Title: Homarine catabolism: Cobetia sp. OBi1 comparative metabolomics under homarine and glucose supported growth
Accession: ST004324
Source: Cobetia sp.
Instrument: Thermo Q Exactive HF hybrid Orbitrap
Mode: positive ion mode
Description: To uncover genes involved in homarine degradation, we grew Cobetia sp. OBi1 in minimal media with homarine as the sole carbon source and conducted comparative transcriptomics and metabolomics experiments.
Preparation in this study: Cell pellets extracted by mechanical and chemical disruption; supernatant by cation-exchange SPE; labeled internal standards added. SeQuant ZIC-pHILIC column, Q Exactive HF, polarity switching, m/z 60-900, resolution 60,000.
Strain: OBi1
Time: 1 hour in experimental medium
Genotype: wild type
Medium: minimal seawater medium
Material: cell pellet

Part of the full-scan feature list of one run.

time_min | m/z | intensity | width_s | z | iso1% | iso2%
1.77 | 149.060 | 1.5e4 | 12 | - | - | -
1.77 | 318.192 | 1.3e4 | 32 | - | - | -
1.77 | 245.186 | 1.1e4 | 7 | - | - | -
1.77 | 256.155 | 9.3e3 | 7 | - | - | -
1.77 | 337.047 | 8.7e3 | 10 | - | - | -
1.77 | 294.191 | 7.9e3 | 8 | - | - | -
1.79 | 227.164 | 1.2e4 | 9 | - | - | -
1.79 | 306.192 | 1.2e4 | 30 | - | - | -
1.79 | 150.092 | 1.1e4 | 27 | - | - | -
1.79 | 124.112 | 9.8e3 | 11 | - | - | -
1.79 | 305.244 | 9.0e3 | 7 | - | - | -
1.79 | 171.186 | 8.0e3 | 30 | - | - | -
1.80 | 302.244 | 4.9e4 | 7 | - | - | -
1.80 | 198.186 | 3.7e4 | 9 | - | - | -
1.80 | 260.186 | 2.2e4 | 10 | - | - | -
1.80 | 180.175 | 1.7e4 | 8 | - | - | -
1.80 | 208.170 | 1.5e4 | 24 | - | - | -
1.80 | 73.066 | 1.3e4 | 15 | - | - | -
1.80 | 130.123 | 1.2e4 | 19 | - | - | -
1.80 | 136.112 | 1.0e4 | 28 | - | - | -
1.80 | 121.101 | 9.7e3 | 57 | - | - | -
1.80 | 236.917 | 8.2e3 | 11 | - | - | -
1.82 | 476.307 | 3.6e4 | 11 | - | - | -
1.82 | 180.102 | 3.5e4 | 12 | - | - | -
1.82 | 120.081 | 2.2e4 | 10 | - | - | -
1.82 | 266.173 | 1.9e4 | 7 | - | - | -
1.82 | 149.117 | 1.8e4 | 8 | - | - | -
1.82 | 520.333 | 1.6e4 | 12 | - | - | -
1.82 | 111.081 | 1.5e4 | 36 | - | - | -
1.82 | 216.196 | 1.2e4 | 9 | - | - | -
1.82 | 123.117 | 1.1e4 | 31 | - | - | -
1.82 | 209.154 | 1.1e4 | 17 | - | - | -
1.82 | 186.149 | 9.4e3 | 10 | - | - | -
1.82 | 288.181 | 8.9e3 | 21 | - | - | -
1.84 | 432.281 | 7.3e4 | 10 | 1 | 19 | -
1.84 | 174.149 | 6.4e4 | 10 | - | - | -
1.84 | 123.081 | 1.7e4 | 14 | - | - | -
1.84 | 183.102 | 1.5e4 | 14 | - | - | -
1.84 | 246.170 | 1.4e4 | 27 | - | - | -
1.84 | 587.323 | 1.2e4 | 13 | - | - | -
1.84 | 257.223 | 1.2e4 | 13 | - | - | -
1.84 | 139.112 | 1.2e4 | 22 | - | - | -
1.84 | 155.107 | 1.0e4 | 38 | - | - | -
1.84 | 219.899 | 8.3e3 | 25 | - | - | -
1.84 | 172.153 | 8.2e3 | 9 | - | - | -
1.84 | 164.107 | 8.1e3 | 23 | - | - | -
1.84 | 168.138 | 8.1e3 | 9 | - | - | -
1.88 | 164.074 | 2.4e4 | 8 | - | - | -
1.88 | 238.202 | 1.2e4 | 5 | - | - | -
1.88 | 179.064 | 9.3e3 | 46 | - | - | -
1.88 | 239.945 | 8.1e3 | 39 | - | - | -
1.89 | 388.255 | 8.8e4 | 9 | 1 | 18 | -
1.89 | 383.103 | 3.8e4 | 7 | - | - | -
1.89 | 193.144 | 3.0e4 | 8 | - | - | -
1.89 | 135.102 | 2.5e4 | 7 | - | - | -
1.89 | 210.170 | 1.8e4 | 7 | - | - | -
1.89 | 187.079 | 1.4e4 | 7 | - | - | -
1.89 | 407.093 | 1.0e4 | 6 | - | - | -
1.89 | 405.086 | 1.0e4 | 5 | - | - | -
1.89 | 182.118 | 7.9e3 | 22 | - | - | -
1.91 | 385.111 | 4.4e4 | 8 | - | - | -
1.91 | 218.175 | 1.5e4 | 10 | - | - | -
1.91 | 231.171 | 1.4e4 | 10 | - | - | -
1.91 | 139.076 | 8.2e3 | 42 | - | - | -
1.93 | 302.197 | 9.1e4 | 8 | 1 | 22 | -
1.93 | 212.165 | 4.7e4 | 7 | - | - | -
1.93 | 230.175 | 3.5e4 | 8 | - | - | -
1.93 | 275.233 | 2.5e4 | 7 | - | - | -
1.93 | 327.202 | 2.2e4 | 6 | - | - | -
1.93 | 134.090 | 1.5e4 | 14 | - | - | -
1.93 | 272.259 | 1.3e4 | 124 | - | - | -
1.93 | 172.133 | 1.2e4 | 27 | - | - | -
1.93 | 156.081 | 1.0e4 | 22 | - | - | -
1.93 | 371.327 | 9.9e3 | 24 | - | - | -
1.93 | 286.157 | 9.9e3 | 10 | - | - | -
1.93 | 400.131 | 9.8e3 | 5 | - | - | -
1.93 | 193.095 | 9.2e3 | 40 | - | - | -
1.93 | 318.228 | 8.3e3 | 13 | - | - | -
1.94 | 219.113 | 1.7e4 | 13 | - | - | -
1.94 | 202.087 | 1.0e4 | 6 | - | - | -
1.96 | 347.243 | 1.4e4 | 13 | - | - | -
1.96 | 135.097 | 1.0e4 | 12 | - | - | -
1.96 | 443.032 | 9.8e3 | 23 | - | - | -
1.96 | 198.113 | 7.9e3 | 15 | - | - | -
1.96 | 207.018 | 7.9e3 | 18 | - | - | -
1.98 | 182.191 | 7.9e3 | 33 | - | - | -
2.00 | 300.202 | 1.1e5 | 8 | 1 | 13 | 7
2.00 | 163.123 | 1.2e4 | 8 | - | - | -
2.00 | 211.108 | 8.0e3 | 10 | - | - | -
2.01 | 196.097 | 6.1e4 | 9 | - | - | -
2.01 | 283.175 | 3.5e4 | 8 | - | - | -
2.01 | 143.107 | 2.6e4 | 10 | - | - | -
2.01 | 362.254 | 1.4e4 | 12 | - | - | -
2.01 | 209.139 | 1.2e4 | 6 | - | - | -
2.01 | 144.102 | 9.9e3 | 25 | - | - | -
2.01 | 278.212 | 8.1e3 | 12 | - | - | -
2.03 | 192.160 | 4.6e4 | 9 | - | - | -
2.03 | 125.096 | 1.2e4 | 19 | - | - | -
2.05 | 336.327 | 9.4e3 | 110 | - | - | -
2.07 | 256.176 | 1.0e5 | 7 | 1 | 10 | -
2.07 | 343.296 | 3.3e4 | 23 | - | - | -
2.07 | 167.107 | 2.4e4 | 12 | - | - | -
2.07 | 248.186 | 2.4e4 | 9 | - | - | -
2.07 | 185.118 | 1.2e4 | 10 | - | - | -
2.08 | 130.065 | 1.3e4 | 16 | - | - | -
2.08 | 359.055 | 9.8e3 | 8 | - | - | -
2.08 | 552.872 | 9.5e3 | 42 | - | - | -
2.08 | 312.910 | 8.4e3 | 8 | - | - | -
2.10 | 210.107 | 8.4e3 | 4 | - | - | -
2.12 | 216.160 | 3.7e4 | 6 | - | - | -
2.12 | 195.082 | 3.7e4 | 7 | - | - | -
2.12 | 261.218 | 3.5e4 | 6 | - | - | -
2.12 | 344.207 | 1.9e4 | 9 | - | - | -
2.12 | 296.141 | 1.6e4 | 11 | - | - | -
2.12 | 299.149 | 1.2e4 | 7 | - | - | -
2.12 | 170.154 | 9.1e3 | 5 | - | - | -
2.12 | 359.209 | 8.6e3 | 6 | - | - | -
2.12 | 236.917 | 8.6e3 | 10 | - | - | -
2.12 | 218.154 | 8.1e3 | 23 | - | - | -
2.14 | 198.149 | 5.5e4 | 7 | - | - | -
2.14 | 237.124 | 2.2e4 | 12 | - | - | -
2.14 | 153.102 | 1.2e4 | 134 | - | - | -
2.15 | 96.045 | 1.0e5 | 111 | - | - | -
2.15 | 96.056 | 9.4e4 | 9 | - | - | -
2.15 | 259.148 | 7.9e4 | 40 | 1 | 17 | -
2.15 | 107.061 | 6.4e4 | 11 | - | - | -
2.15 | 216.086 | 5.9e4 | 39 | - | - | -
2.15 | 120.056 | 5.4e4 | 9 | - | - | -
2.15 | 69.045 | 5.3e4 | 20 | - | - | -
2.15 | 85.051 | 4.8e4 | 7 | - | - | -
2.15 | 84.056 | 4.5e4 | 18 | - | - | -
2.15 | 86.097 | 4.4e4 | 26 | - | - | -
2.15 | 158.027 | 4.1e4 | 40 | - | - | -
2.15 | 119.069 | 3.6e4 | 35 | - | - | -
2.15 | 106.066 | 3.3e4 | 13 | - | - | -
2.15 | 212.075 | 3.3e4 | 11 | - | - | -
2.15 | 255.091 | 3.1e4 | 6 | - | - | -
2.15 | 141.001 | 3.0e4 | 31 | - | - | -
2.15 | 115.095 | 2.8e4 | 14 | - | - | -
2.15 | 120.081 | 2.8e4 | 13 | - | - | -
2.15 | 97.051 | 2.5e4 | 8 | - | - | -
2.15 | 113.046 | 2.4e4 | 16 | - | - | -
2.15 | 134.097 | 2.0e4 | 7 | - | - | -
2.15 | 137.058 | 1.9e4 | 14 | - | - | -
2.15 | 121.051 | 1.8e4 | 15 | - | - | -
2.15 | 340.259 | 1.7e4 | 9 | - | - | -
2.15 | 210.059 | 1.7e4 | 22 | - | - | -
2.15 | 135.067 | 1.6e4 | 8 | - | - | -
2.15 | 105.070 | 1.5e4 | 9 | - | - | -
2.15 | 140.144 | 1.5e4 | 72 | - | - | -
2.15 | 223.054 | 1.5e4 | 6 | - | - | -
2.15 | 119.061 | 1.4e4 | 12 | - | - | -
2.15 | 95.050 | 1.3e4 | 61 | - | - | -
2.15 | 148.061 | 1.3e4 | 7 | - | - | -
2.15 | 150.128 | 1.3e4 | 6 | - | - | -
2.15 | 159.092 | 1.2e4 | 4 | - | - | -
2.15 | 186.186 | 1.2e4 | 36 | - | - | -
2.15 | 233.112 | 1.2e4 | 22 | - | - | -
2.15 | 128.144 | 1.1e4 | 59 | - | - | -
2.15 | 177.112 | 9.4e3 | 5 | - | - | -
2.15 | 218.212 | 9.0e3 | 22 | - | - | -
2.15 | 228.233 | 8.9e3 | 7 | - | - | -
2.17 | 240.181 | 3.7e4 | 7 | - | - | -
2.17 | 133.086 | 1.8e4 | 11 | - | - | -
2.17 | 70.041 | 1.3e4 | 7 | - | - | -
2.19 | 144.081 | 1.7e4 | 33 | - | - | -
2.19 | 273.091 | 1.4e4 | 5 | - | - | -
2.19 | 122.060 | 1.2e4 | 47 | - | - | -
2.19 | 108.045 | 8.9e3 | 7 | - | - | -
2.20 | 324.077 | 6.0e4 | 119 | - | - | -
2.22 | 141.066 | 2.8e4 | 7 | - | - | -
2.22 | 139.095 | 1.0e4 | 45 | - | - | -
2.22 | 384.359 | 9.5e3 | 47 | - | - | -
2.22 | 158.097 | 8.3e3 | 45 | - | - | -
2.24 | 261.121 | 4.2e4 | 31 | - | - | -
2.24 | 369.135 | 3.4e4 | 81 | - | - | -
2.24 | 341.094 | 3.3e4 | 5 | - | - | -
2.24 | 463.230 | 1.6e4 | 9 | - | - | -
2.24 | 85.040 | 1.4e4 | 18 | - | - | -
2.24 | 229.064 | 1.3e4 | 5 | - | - | -
2.24 | 117.139 | 8.9e3 | 34 | - | - | -
2.26 | 147.055 | 6.7e4 | 8 | - | - | -
2.26 | 229.155 | 5.5e4 | 7 | - | - | -
2.26 | 227.176 | 5.3e4 | 5 | - | - | -
2.26 | 181.026 | 3.3e4 | 5 | - | - | -
2.26 | 285.201 | 3.1e4 | 6 | - | - | -
2.26 | 315.158 | 2.9e4 | 6 | - | - | -
2.26 | 198.053 | 2.1e4 | 4 | - | - | -
2.26 | 254.150 | 2.1e4 | 6 | - | - | -
2.26 | 142.086 | 1.8e4 | 19 | - | - | -
2.26 | 300.192 | 1.8e4 | 5 | - | - | -
2.26 | 193.134 | 1.7e4 | 22 | - | - | -
2.26 | 308.207 | 1.6e4 | 4 | - | - | -
2.26 | 316.285 | 1.4e4 | 19 | - | - | -
2.26 | 312.229 | 1.2e4 | 14 | - | - | -
2.26 | 469.939 | 8.7e3 | 15 | - | - | -
2.26 | 274.176 | 8.6e3 | 6 | - | - | -
2.27 | 196.155 | 9.2e4 | 3 | - | - | -
2.27 | 152.071 | 7.7e4 | 4 | - | - | -
2.27 | 267.145 | 6.3e4 | 5 | - | - | -
